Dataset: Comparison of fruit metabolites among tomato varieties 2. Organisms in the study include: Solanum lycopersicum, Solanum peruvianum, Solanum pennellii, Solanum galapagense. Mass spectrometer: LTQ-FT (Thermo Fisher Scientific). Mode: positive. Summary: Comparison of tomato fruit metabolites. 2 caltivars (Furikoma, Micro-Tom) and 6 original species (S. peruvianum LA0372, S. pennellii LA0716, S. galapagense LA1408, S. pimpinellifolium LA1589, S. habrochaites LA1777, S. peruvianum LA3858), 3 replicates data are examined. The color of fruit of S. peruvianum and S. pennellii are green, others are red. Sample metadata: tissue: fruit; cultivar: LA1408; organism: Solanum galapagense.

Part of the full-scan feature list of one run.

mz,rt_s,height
1495.791,1500,1.1e4
207.159,1501,9.8e4
448.236,1501,2.2e4
509.289,1501,1.8e4
229.141,1501,1.4e4
238.201,1501,1.3e4
236.114,1501,9.8e3
581.316,1503,9.4e4
1140.654,1503,1.3e4
207.158,1503,1.3e4
810.432,1503,1.3e4
382.029,1503,1.2e4
224.187,1503,1.0e4
610.294,1503,1.0e4
271.188,1503,5.6e3
379.038,1505,6.1e4
199.029,1505,6.4e3
207.159,1509,5.2e4
142.098,1510,7.1e4
808.314,1510,5.8e4
380.028,1510,1.6e4
807.362,1512,9.4e4
143.118,1512,1.1e4
142.097,1514,7.5e4
417.212,1514,5.7e4
435.223,1514,3.2e4
611.273,1514,5.7e3
540.603,1518,1.0e4
249.206,1522,3.4e4
236.178,1522,6.0e3
1028.505,1524,3.7e4
609.291,1524,2.8e4
198.185,1526,1.5e4
378.045,1526,8.7e3
381.035,1528,2.3e4
818.912,1528,1.5e4
359.745,1528,9.1e3
207.159,1530,1.6e4
143.118,1530,1.3e4
378.025,1530,9.9e3
195.088,1530,6.1e3
379.038,1532,6.2e4
541.281,1532,2.3e4
539.618,1532,1.1e4
539.611,1532,1.0e4
811.377,1532,8.8e3
199.029,1533,6.3e3
618.305,1535,3.6e4
982.484,1539,4.2e4
266.232,1539,3.5e4
457.155,1539,3.4e4
382.029,1541,1.3e4
607.264,1543,7.0e3
377.041,1545,7.2e4
567.248,1545,3.4e4
892.400,1547,3.1e4
1103.701,1547,9.5e3
380.042,1547,6.9e3
179.070,1549,1.6e4
294.264,1549,9.8e3
541.264,1551,5.3e4
1102.665,1551,8.7e3
199.029,1551,7.7e3
377.045,1551,5.2e3
618.304,1552,4.2e4
249.206,1552,2.6e4
612.206,1552,7.2e3
1125.682,1552,6.4e3
143.101,1552,5.9e3
489.269,1554,3.1e4
893.344,1554,2.2e4
195.088,1554,8.4e3
269.812,1560,7.7e3
378.045,1560,5.6e3
198.185,1562,1.5e4
618.304,1564,7.0e4
818.411,1564,1.7e4
207.159,1564,1.4e4
289.070,1566,8.1e4
249.206,1566,2.7e4
812.415,1567,1.1e4
661.286,1569,5.0e4
377.046,1569,7.5e3
627.269,1571,5.8e4
1495.794,1571,1.2e4
922.410,1573,5.5e4
249.206,1576,3.1e4
475.290,1578,1.6e4
207.159,1578,1.2e4
469.346,1578,5.2e3
267.236,1578,5.2e3
474.158,1580,6.7e4
469.353,1580,2.9e4
381.035,1580,2.1e4
198.185,1580,1.5e4
811.436,1580,5.6e3
783.571,1582,8.4e3
541.281,1584,2.7e4
249.206,1584,2.3e4
558.290,1585,3.7e4
523.253,1585,3.6e4
266.232,1585,3.2e4
376.043,1585,2.9e4
805.328,1585,2.8e4
810.933,1585,1.1e4
812.418,1585,8.4e3
294.264,1585,6.5e3
1118.721,1587,3.0e4
545.943,1589,1.2e4
143.118,1589,1.1e4
1120.725,1591,8.3e3
142.097,1593,7.1e4
741.353,1593,5.8e4
247.111,1595,1.1e4
540.604,1595,9.2e3
206.085,1595,8.1e3
271.188,1595,6.6e3
344.149,1597,1.7e4
289.071,1599,3.0e4
207.159,1599,1.2e4
142.097,1601,6.9e4
309.998,1601,1.4e4
811.436,1602,6.2e3
143.118,1604,1.3e4
236.114,1604,7.8e3
382.029,1606,1.5e4
391.284,1606,8.5e3
470.356,1608,1.0e4
199.029,1610,7.2e3
714.550,1612,1.2e4
224.186,1614,1.8e4
378.045,1614,6.5e3
1125.684,1616,6.1e3
142.098,1617,4.8e4
539.620,1617,1.3e4
359.747,1617,1.2e4
625.275,1617,9.5e3
379.038,1619,6.9e4
610.273,1619,3.1e4
376.042,1619,2.5e4
269.812,1619,1.1e4
380.036,1619,8.6e3
475.290,1621,3.1e4
198.185,1621,1.3e4
469.353,1623,2.6e4
230.175,1625,2.1e4
1139.649,1625,2.1e4
143.118,1625,1.3e4
303.050,1627,4.3e4
812.417,1629,9.5e3
324.207,1629,7.6e3
581.165,1631,3.9e4
249.206,1631,2.8e4
641.249,1631,1.9e4
309.997,1631,1.2e4
1120.726,1631,7.2e3
142.097,1633,6.5e4
469.353,1633,2.7e4
540.604,1633,1.4e4
810.934,1633,8.8e3
741.353,1634,3.9e4
725.446,1634,2.1e4
540.946,1636,6.1e4
359.750,1636,1.2e4
539.610,1636,1.1e4
380.036,1638,9.2e3
540.938,1638,9.0e3
1123.641,1638,5.0e3
539.628,1640,9.5e3
811.917,1642,3.2e4
224.186,1642,1.7e4
269.809,1642,8.5e3
252.217,1642,6.2e3
142.097,1644,6.9e4
239.212,1646,1.5e4
540.619,1646,5.1e3
198.185,1648,1.6e4
474.158,1648,1.4e4
810.398,1650,3.2e4
611.176,1650,1.7e4
207.159,1652,1.2e4
377.041,1654,7.2e4
379.038,1654,6.5e4
609.290,1654,3.1e4
376.041,1654,2.9e4
249.206,1654,2.8e4
1118.686,1654,7.2e3
541.281,1656,2.6e4
308.000,1656,1.5e4
1140.653,1656,1.3e4
309.997,1656,1.2e4
236.182,1658,5.8e3
1103.699,1660,1.2e4
269.812,1660,8.7e3
236.178,1660,5.6e3
927.365,1662,3.2e4
143.118,1662,1.2e4
1125.681,1662,8.3e3
380.042,1662,8.2e3
540.612,1664,6.9e4
469.353,1664,2.9e4
1101.659,1664,9.1e3
359.744,1664,7.9e3
236.114,1664,6.6e3
311.222,1666,1.6e4
269.809,1666,8.8e3
758.568,1668,2.4e4
215.849,1668,9.7e3
379.042,1668,7.4e3
224.185,1672,1.5e4
195.088,1672,8.1e3
249.206,1673,2.9e4
143.101,1673,6.4e3
1102.697,1675,2.8e4
143.118,1675,1.1e4
324.207,1675,8.0e3
309.997,1677,1.1e4
811.417,1679,9.5e4
1141.656,1679,8.4e3
142.097,1681,6.6e4
381.035,1681,2.2e4
607.264,1681,1.1e4
782.568,1683,3.2e4
1123.675,1683,3.1e4
469.353,1683,2.7e4
376.041,1683,2.5e4
224.186,1683,1.7e4
610.210,1683,8.9e3
714.550,1685,1.5e4
780.552,1685,1.1e4
759.572,1687,1.6e4
294.264,1687,8.9e3
810.933,1687,8.4e3
409.047,1695,3.7e4
564.117,1698,3.9e4
376.031,1698,2.5e4
273.083,1702,4.6e4
273.085,1702,3.5e4
569.101,1705,3.0e4
308.000,1709,1.2e4
818.912,1712,1.8e4
610.210,1717,9.5e3
303.085,1719,4.1e4
207.159,1719,9.6e3
1101.660,1719,6.1e3
379.038,1720,6.4e4
142.097,1722,6.6e4
274.079,1722,4.7e4
381.035,1723,2.3e4
1495.814,1723,9.5e3
811.436,1723,8.3e3
758.552,1723,7.2e3
348.274,1727,3.8e4
313.237,1728,4.6e4
645.291,1728,3.9e4
1125.681,1728,1.0e4
469.347,1728,6.0e3
376.041,1732,2.9e4
295.227,1732,2.4e4
812.418,1732,8.8e3
294.264,1732,6.9e3
252.217,1732,6.7e3
378.046,1732,5.2e3
661.488,1734,3.1e4
224.186,1734,1.5e4
975.532,1734,1.1e4
359.747,1734,1.1e4
236.184,1736,6.0e4
314.241,1736,1.2e4
939.522,1736,8.7e3
142.097,1738,7.1e4
224.186,1740,1.6e4
782.550,1740,9.1e3
1101.660,1740,8.5e3
540.612,1742,7.1e4
198.185,1742,1.4e4
540.604,1742,1.3e4
609.270,1745,8.4e4
308.000,1745,1.5e4
612.207,1747,7.7e3
784.583,1749,1.4e4
359.748,1749,1.3e4
235.175,1749,7.4e3
236.184,1752,5.5e4
343.211,1752,1.5e4
324.207,1754,9.2e3
1124.644,1754,6.7e3
294.264,1758,1.0e4
198.185,1760,1.5e4
810.934,1760,1.2e4
610.302,1760,6.2e3
541.281,1762,2.4e4
308.001,1763,1.4e4
382.029,1765,1.7e4
207.159,1765,1.3e4
380.042,1765,7.2e3
143.101,1765,5.8e3
818.411,1767,1.8e4
810.878,1767,1.4e4
1101.662,1767,1.1e4
811.374,1767,5.5e3
249.206,1769,2.9e4
539.619,1769,1.5e4
609.270,1771,8.8e4
304.089,1771,3.3e4
236.114,1771,5.3e3
236.184,1773,6.9e4
266.232,1773,3.8e4
810.375,1773,1.4e4
142.097,1774,6.4e4
379.039,1774,5.2e4
469.346,1774,7.2e3
469.353,1776,3.5e4
1125.681,1776,1.1e4
1141.654,1776,7.5e3
381.035,1779,2.1e4
249.206,1781,3.0e4
812.417,1781,1.3e4
236.184,1783,6.6e4
540.603,1783,1.3e4
540.946,1784,6.9e4
143.118,1786,1.3e4
539.600,1788,9.0e3
539.618,1790,1.1e4
269.814,1792,1.1e4
784.571,1792,9.9e3
625.255,1794,1.5e4
1102.664,1794,5.0e3
294.264,1795,6.8e3
610.302,1795,5.0e3
236.184,1797,6.4e4
376.042,1797,3.3e4
612.208,1797,7.1e3
810.398,1799,3.9e4
541.281,1799,2.5e4
545.944,1799,1.0e4
380.041,1799,6.4e3
783.553,1801,4.9e3
236.184,1803,6.6e4
359.751,1803,9.8e3
269.809,1805,1.3e4
610.211,1805,1.1e4
382.029,1807,1.7e4
539.626,1807,1.3e4
378.045,1807,7.4e3
782.551,1809,1.0e4
758.553,1809,8.2e3
266.233,1810,3.1e4
224.186,1810,1.5e4
143.118,1810,1.2e4
541.281,1812,3.1e4
1141.656,1812,7.1e3
1102.665,1812,6.1e3
381.035,1814,2.2e4
541.614,1814,8.3e3
1118.684,1814,6.2e3
273.076,1816,3.1e4
266.233,1818,3.3e4
811.436,1818,8.1e3
289.237,1820,7.2e4
1123.638,1820,1.0e4
323.306,1821,8.2e4
1101.662,1821,9.4e3
612.208,1821,9.0e3
810.446,1821,5.3e3
541.615,1823,9.0e3
316.288,1824,2.1e4
545.944,1824,1.2e4
249.206,1828,2.9e4
607.264,1829,1.0e4
381.035,1831,2.2e4
236.185,1831,6.3e3
609.350,1831,5.0e3
435.251,1833,1.6e4
785.588,1833,1.0e4
546.278,1833,9.6e3
380.042,1833,6.9e3
540.955,1835,6.3e3
759.544,1835,5.8e3
195.088,1835,5.1e3
541.281,1837,2.8e4
539.622,1837,1.4e4
579.269,1837,5.2e3
782.553,1843,1.6e4
269.808,1843,1.1e4
379.038,1844,8.2e4
469.354,1844,3.7e4
810.378,1844,1.6e4
540.946,1846,6.6e4
810.432,1846,1.5e4
142.097,1848,6.0e4
273.076,1848,2.5e4
540.939,1848,1.3e4
269.812,1848,1.2e4
294.264,1848,8.4e3
343.295,1850,7.8e4
783.555,1850,7.5e3
266.232,1852,3.3e4
378.039,1853,3.5e4
249.206,1853,2.6e4
